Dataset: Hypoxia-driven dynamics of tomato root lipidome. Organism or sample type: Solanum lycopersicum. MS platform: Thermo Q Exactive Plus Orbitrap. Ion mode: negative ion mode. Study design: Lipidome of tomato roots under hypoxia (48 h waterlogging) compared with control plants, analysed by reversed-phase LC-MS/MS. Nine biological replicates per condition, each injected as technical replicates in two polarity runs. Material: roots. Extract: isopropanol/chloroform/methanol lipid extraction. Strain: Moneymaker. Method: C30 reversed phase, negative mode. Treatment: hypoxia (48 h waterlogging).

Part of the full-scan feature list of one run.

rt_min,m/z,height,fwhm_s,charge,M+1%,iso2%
8.65,113.987,4.0e5,13,-,-,-
8.65,257.908,1.1e5,28,-,-,-
8.66,594.378,1.8e5,12,1,32,12
8.67,794.498,5.3e5,10,1,54,15
8.67,149.936,4.5e5,37,-,-,-
8.67,113.024,9.5e4,4,-,-,-
8.68,112.946,1.2e5,5,-,-,-
8.72,112.981,1.1e5,7,-,-,-
8.73,112.945,1.1e5,11,-,-,-
8.75,789.479,1.2e5,7,1,50,-
8.77,158.990,7.0e4,7,-,-,-
8.77,115.959,6.7e4,13,-,-,-
8.78,144.928,7.3e4,5,-,-,-
8.81,303.898,3.6e5,28,1,26,-
8.83,334.855,7.9e4,16,-,-,-
8.84,117.918,3.4e5,11,-,-,-
8.84,144.864,7.1e4,12,-,-,-
8.86,144.916,9.6e4,17,-,-,-
8.86,115.915,7.8e4,7,-,-,-
8.87,199.850,2.5e5,28,-,-,-
8.87,201.858,1.5e5,14,-,-,-
8.87,333.856,1.0e5,12,-,-,-
8.87,101.923,8.4e4,32,-,-,-
8.89,102.930,1.1e5,16,-,-,-
8.89,342.855,1.1e5,13,-,-,-
8.89,144.928,8.6e4,21,-,-,-
8.90,117.918,4.5e5,12,-,-,-
8.90,221.878,2.0e5,12,-,-,-
8.90,160.934,1.7e5,11,-,-,-
8.90,190.887,1.2e5,13,-,-,-
8.90,115.915,1.2e5,10,-,-,-
8.90,280.898,1.2e5,12,-,-,-
8.90,118.935,1.1e5,20,-,-,-
8.90,115.880,1.1e5,13,-,-,-
8.90,115.916,9.7e4,7,-,-,-
8.90,158.967,9.5e4,18,-,-,-
8.90,158.968,7.9e4,19,-,-,-
8.90,158.910,7.0e4,8,-,-,-
8.92,222.878,5.0e5,12,-,-,-
8.92,259.901,4.9e5,12,1,6,-
8.92,101.932,4.6e5,15,-,-,-
8.92,146.920,3.7e5,12,-,-,-
8.92,114.933,3.7e5,16,-,-,-
8.92,220.877,3.6e5,12,-,-,-
8.92,219.878,3.4e5,11,-,-,-
8.92,216.879,2.7e5,12,-,-,-
8.92,130.928,2.7e5,23,-,-,-
8.92,256.906,2.1e5,13,-,-,-
8.92,224.880,2.1e5,11,-,-,-
8.92,248.960,2.1e5,8,-,-,-
8.92,136.890,2.0e5,14,-,-,-
8.92,218.877,1.9e5,12,-,-,-
8.92,134.921,1.8e5,11,-,-,-
8.92,213.910,1.6e5,31,-,-,-
8.92,271.016,1.3e5,8,-,-,-
8.92,336.855,1.2e5,17,1,12,41
8.92,341.306,1.1e5,9,1,28,-
8.92,115.960,1.1e5,10,1,14,-
8.92,260.899,1.1e5,13,-,-,-
8.92,162.892,1.0e5,12,-,-,-
8.92,187.888,9.7e4,11,-,-,-
8.92,210.916,9.2e4,16,-,-,-
8.92,158.981,9.0e4,17,-,-,-
8.92,188.887,8.9e4,12,-,-,-
8.92,159.039,8.4e4,8,-,-,-
8.92,159.893,8.3e4,8,-,-,-
8.92,160.891,8.3e4,7,-,-,-
8.92,115.923,8.3e4,14,-,-,-
8.92,184.889,8.2e4,12,-,-,-
8.92,206.972,7.8e4,13,-,-,-
8.92,135.894,7.8e4,13,-,-,-
8.92,414.208,7.5e4,5,-,-,-
8.92,330.857,7.4e4,14,-,-,-
8.92,156.894,7.1e4,14,-,-,-
8.93,607.422,2.1e5,8,1,37,-
8.93,198.864,8.9e4,14,-,-,-
8.93,688.410,7.0e4,7,1,52,-
8.96,112.980,9.9e4,12,-,-,-
8.97,134.921,1.0e5,21,-,-,-
8.99,113.987,4.6e5,7,-,-,-
8.99,706.445,3.9e5,8,1,42,12
8.99,113.023,1.6e5,10,-,-,-
8.99,112.988,1.3e5,46,-,-,-
9.03,112.980,1.4e5,10,-,-,-
9.03,114.988,9.5e4,43,-,-,-
9.03,158.990,8.4e4,11,-,-,-
9.04,765.471,7.2e4,6,1,47,-
9.04,517.390,6.9e4,6,1,46,-
9.08,121.028,2.8e5,155,-,-,-
9.11,112.944,9.8e4,5,-,-,-
9.11,117.918,2.3e5,5,-,-,-
9.11,112.980,1.2e5,7,-,-,-
9.16,796.513,2.0e5,14,1,46,15
9.16,112.946,1.3e5,20,-,-,-
9.18,619.421,2.7e5,16,1,44,15
9.18,117.918,2.3e5,4,-,-,-
9.19,113.023,1.6e5,4,-,-,-
9.22,477.395,2.9e5,15,1,33,-
9.22,920.879,1.4e5,14,1,35,67
9.23,791.495,4.7e5,8,1,49,13
9.24,100.924,1.7e5,2,-,-,-
9.25,916.885,1.2e5,13,1,33,-
9.25,158.968,6.6e4,9,-,-,-
9.26,918.882,1.5e5,14,1,37,-
9.27,100.924,2.2e5,2,-,-,-
9.27,194.081,6.8e4,157,-,-,-
9.28,158.990,8.0e4,7,-,-,-
9.32,112.945,1.2e5,5,-,-,-
9.33,803.197,1.2e5,5,1,62,66
9.33,825.538,1.1e5,14,-,-,-
9.33,257.908,8.3e4,7,-,-,-
9.34,248.960,1.0e5,5,-,-,-
9.37,633.437,1.0e5,8,1,44,-
9.38,116.920,3.8e5,4,-,-,-
9.40,145.049,1.6e5,6,1,11,-
9.41,638.440,2.4e5,14,1,40,-
9.45,117.935,3.1e5,9,-,-,-
9.45,708.461,7.1e4,15,1,45,16
9.46,116.920,5.0e5,3,-,-,-
9.46,112.946,8.7e4,3,-,-,-
9.49,112.980,1.0e5,12,-,-,-
9.51,113.023,1.4e5,5,-,-,-
9.53,113.987,3.7e5,29,-,-,-
9.53,112.980,1.1e5,25,-,-,-
9.58,109.066,2.4e5,5,-,-,-
9.58,109.178,1.4e5,5,-,-,-
9.60,839.498,3.8e5,7,1,60,-
9.60,637.432,1.3e5,8,-,-,-
9.60,697.489,1.1e5,4,1,39,-
9.60,602.446,7.4e4,15,-,-,-
9.63,118.935,2.0e5,17,-,-,-
9.63,754.547,1.4e5,18,1,47,-
9.63,594.378,9.5e4,11,-,-,-
9.63,558.437,9.4e4,8,-,-,-
9.63,330.857,8.0e4,29,-,-,-
9.63,191.883,7.7e4,15,-,-,-
9.63,194.882,7.6e4,18,-,-,-
9.63,194.905,6.7e4,15,-,-,-
9.66,158.967,2.5e5,10,-,-,-
9.66,160.891,1.7e5,16,-,-,-
9.66,787.498,1.7e5,8,-,-,-
9.66,883.405,1.5e5,13,-,-,-
9.66,339.200,1.3e5,11,-,-,-
9.66,399.348,1.2e5,11,-,-,-
9.66,115.923,1.1e5,16,-,-,-
9.66,100.945,9.4e4,15,-,-,-
9.66,145.086,8.9e4,59,-,-,-
9.66,137.034,8.1e4,14,-,-,-
9.66,143.070,7.9e4,26,-,-,-
9.66,164.888,7.7e4,13,-,-,-
9.66,193.879,6.9e4,18,-,-,-
9.69,114.933,6.1e5,17,-,-,-
9.69,219.878,4.8e5,19,-,-,-
9.69,259.901,4.3e5,19,-,-,-
9.69,224.880,4.0e5,17,-,-,-
9.69,136.890,3.8e5,19,-,-,-
9.69,173.925,3.6e5,15,-,-,-
9.69,145.930,3.5e5,40,-,-,-
9.69,221.878,3.2e5,19,-,-,-
9.69,162.892,3.0e5,16,-,-,-
9.69,134.921,3.0e5,17,-,-,-
9.69,838.432,2.8e5,6,-,-,-
9.69,741.472,2.7e5,13,-,-,-
9.69,231.931,2.6e5,19,-,-,-
9.69,742.471,2.3e5,11,1,36,-
9.69,159.893,2.1e5,16,-,-,-
9.69,187.888,2.1e5,16,-,-,-
9.69,609.436,1.9e5,10,-,-,-
9.69,184.889,1.9e5,15,-,-,-
9.69,159.040,1.9e5,11,-,-,-
9.69,248.960,1.7e5,19,-,-,-
9.69,206.972,1.6e5,15,-,-,-
9.69,196.921,1.5e5,15,-,-,-
9.69,235.926,1.5e5,15,-,-,-
9.69,135.893,1.5e5,19,-,-,-
9.69,115.915,1.5e5,13,-,-,-
9.69,250.145,1.5e5,10,-,-,-
9.69,115.960,1.4e5,11,-,-,-
9.69,647.453,1.4e5,10,-,-,-
9.69,115.879,1.3e5,17,-,-,-
9.69,265.148,1.3e5,11,-,-,-
9.69,113.023,1.2e5,20,-,-,-
9.69,161.893,1.2e5,15,-,-,-
9.69,573.456,1.2e5,8,-,-,-
9.69,336.855,1.1e5,20,-,-,-
9.69,344.851,1.1e5,10,-,-,-
9.69,197.962,1.1e5,15,-,-,-
9.69,159.065,1.0e5,103,-,-,-
9.69,333.825,9.9e4,10,-,-,-
9.69,164.894,9.5e4,17,-,-,-
9.69,571.350,9.0e4,8,-,-,-
9.69,196.878,8.7e4,17,-,-,-
9.69,204.940,8.5e4,11,-,-,-
9.69,203.883,8.2e4,16,-,-,-
9.69,106.917,8.0e4,11,-,-,-
9.69,184.628,8.0e4,6,-,-,-
9.69,392.838,7.7e4,11,-,-,-
9.69,205.883,7.7e4,11,-,-,-
9.69,171.946,7.6e4,13,-,-,-
9.69,202.939,7.3e4,10,-,-,-
